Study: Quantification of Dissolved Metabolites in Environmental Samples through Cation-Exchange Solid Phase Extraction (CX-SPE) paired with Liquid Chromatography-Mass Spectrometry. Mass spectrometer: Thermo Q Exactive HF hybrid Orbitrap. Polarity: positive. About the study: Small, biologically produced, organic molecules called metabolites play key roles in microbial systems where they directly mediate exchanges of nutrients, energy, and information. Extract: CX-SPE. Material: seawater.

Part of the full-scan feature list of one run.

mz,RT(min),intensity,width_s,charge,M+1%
141.113,5.84,2.2e4,24,-,-
140.107,5.84,2.1e4,14,-,-
406.057,5.84,2.1e4,8,-,-
319.054,5.84,2.1e4,6,-,-
304.176,5.84,2.0e4,11,-,-
148.112,5.84,1.9e4,9,-,-
198.112,5.85,1.9e4,9,-,-
207.124,5.85,1.8e4,5,-,-
167.082,5.85,1.8e4,12,-,-
283.165,5.85,1.7e4,13,-,-
144.087,5.88,2.8e4,8,-,-
371.327,5.88,2.7e4,65,-,-
151.123,5.88,2.0e4,4,-,-
308.197,5.88,2.0e4,70,-,-
382.201,5.88,2.0e4,26,-,-
127.074,5.90,8.5e4,8,-,-
119.069,5.90,5.6e4,9,-,-
163.050,5.90,4.0e4,54,-,-
297.160,5.90,3.9e4,39,-,-
331.202,5.90,3.3e4,114,-,-
131.162,5.90,3.0e4,14,-,-
229.199,5.90,2.9e4,35,-,-
294.134,5.90,2.5e4,91,-,-
140.959,5.90,2.5e4,16,-,-
145.097,5.90,2.3e4,53,-,-
148.039,5.90,2.2e4,12,-,-
152.107,5.90,2.1e4,11,-,-
235.913,5.90,1.9e4,8,-,-
210.185,5.91,2.3e4,18,-,-
144.927,5.93,3.0e4,48,-,-
175.098,5.93,3.0e4,7,-,-
150.091,5.93,2.1e4,10,-,-
97.051,5.93,2.1e4,20,-,-
182.191,5.93,1.8e4,9,-,-
141.510,5.95,4.8e4,14,-,-
421.233,5.95,2.9e4,115,-,-
657.255,5.95,2.6e4,11,-,-
220.133,5.95,2.4e4,76,-,-
95.050,5.95,2.0e4,13,-,-
255.207,5.95,1.8e4,43,-,-
217.107,5.95,1.7e4,5,-,-
401.248,5.96,4.7e4,270,-,-
96.077,5.96,4.5e4,22,-,-
139.988,5.96,4.4e4,17,-,-
208.170,5.96,3.0e4,287,-,-
211.108,5.96,2.6e4,13,-,-
116.071,5.96,2.6e4,11,-,-
155.081,5.96,2.5e4,5,-,-
240.142,5.96,2.5e4,12,-,-
156.102,5.96,2.4e4,5,-,-
82.053,5.96,2.4e4,103,-,-
150.113,5.96,2.4e4,42,-,-
314.179,5.96,2.4e4,32,-,-
164.107,5.96,2.3e4,37,-,-
193.159,5.96,2.3e4,8,-,-
280.170,5.96,2.2e4,14,-,-
579.688,5.96,2.1e4,4,-,-
312.040,5.96,1.9e4,8,-,-
82.049,5.96,1.7e4,8,-,-
186.222,5.98,4.4e4,183,-,-
406.203,5.98,2.9e4,78,-,-
245.079,5.98,2.6e4,13,-,-
177.114,5.98,2.6e4,29,-,-
164.118,5.98,2.5e4,8,-,-
138.969,5.98,2.1e4,8,-,-
134.071,5.98,2.1e4,15,-,-
79.042,5.99,3.7e4,23,-,-
399.347,5.99,3.7e4,24,-,-
198.149,5.99,3.6e4,32,-,-
512.504,5.99,3.4e4,104,-,-
258.243,5.99,2.9e4,7,-,-
227.183,5.99,2.3e4,22,-,-
371.229,5.99,2.1e4,12,-,-
353.207,6.01,4.0e4,144,-,-
123.081,6.01,3.0e4,87,-,-
506.039,6.01,2.8e4,44,-,-
368.601,6.01,2.3e4,13,-,-
289.176,6.01,1.9e4,6,-,-
89.060,6.01,1.8e4,14,-,-
380.174,6.02,7.2e4,143,-,-
474.144,6.02,5.0e4,5,-,-
445.666,6.02,4.3e4,9,-,-
166.050,6.02,3.6e4,27,-,-
403.234,6.02,3.3e4,23,-,-
250.941,6.02,2.9e4,29,-,-
117.103,6.02,2.6e4,14,-,-
124.039,6.02,2.4e4,11,-,-
246.134,6.02,2.1e4,26,-,-
335.978,6.02,1.8e4,10,-,-
119.061,6.04,7.9e4,25,-,-
394.234,6.04,3.4e4,146,-,-
680.480,6.04,2.8e4,72,-,-
224.100,6.04,2.4e4,9,-,-
185.129,6.04,2.3e4,20,-,-
108.056,6.04,2.1e4,8,-,-
207.124,6.04,2.0e4,10,-,-
233.915,6.04,2.0e4,8,-,-
218.211,6.04,1.8e4,14,-,-
78.035,6.05,3.9e4,23,-,-
394.190,6.05,3.7e4,77,-,-
